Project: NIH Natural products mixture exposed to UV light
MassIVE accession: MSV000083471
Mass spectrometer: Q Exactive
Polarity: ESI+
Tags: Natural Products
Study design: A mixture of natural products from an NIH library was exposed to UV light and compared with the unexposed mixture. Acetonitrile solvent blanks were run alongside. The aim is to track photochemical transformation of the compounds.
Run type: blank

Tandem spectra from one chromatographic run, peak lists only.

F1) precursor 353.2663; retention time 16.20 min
'57.5265','4'
'63.4851','4'
'80.9480','12'
'90.9766','11'
'353.2659','100'

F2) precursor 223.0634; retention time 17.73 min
'73.0472','9'
'91.0576','13'
'122.8412','10'
'166.0590','8'
'207.0311','17'
'223.0632','100'

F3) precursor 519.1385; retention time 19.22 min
'55.0668','3'
'73.0469','11'
'91.0573','28'
'149.0451','15'
'167.0554','47'
'180.0106','4'
'221.0851','7'
'223.0638','6'
'225.0438','6'
'232.2293','4'
'239.0945','7'
'281.0515','12'
'283.0318','12'
'299.0617','100'
'344.9789','18'
'359.0305','9'
'415.0363','9'
'436.8719','4'

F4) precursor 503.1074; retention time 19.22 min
'73.0471','10'
'91.0573','41'
'109.1151','5'
'149.0449','29'
'167.0554','66'
'221.0834','6'
'239.0943','13'
'281.0504','15'
'283.0316','9'
'299.0617','100'
'344.9772','18'
'359.0273','9'
'388.1036','5'
'415.0369','7'
'458.1569','5'

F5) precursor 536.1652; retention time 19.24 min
'73.0471','10'
'91.0574','21'
'149.0448','19'
'167.0554','42'
'221.0846','3'
'223.0636','5'
'225.0428','5'
'239.0950','8'
'281.0507','15'
'283.0304','5'
'299.0618','100'
'344.9763','13'
'359.0286','8'
'415.0367','8'

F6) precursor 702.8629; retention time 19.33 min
'90.9766','37'
'158.9640','46'
'226.9515','100'
'294.9378','5'
'362.9263','11'

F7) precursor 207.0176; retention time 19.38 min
'84.9597','4'
'115.9640','100'
'116.9715','6'
'133.9746','47'
'156.9906','6'
'165.1137','4'
'165.9906','7'
'184.0014','12'
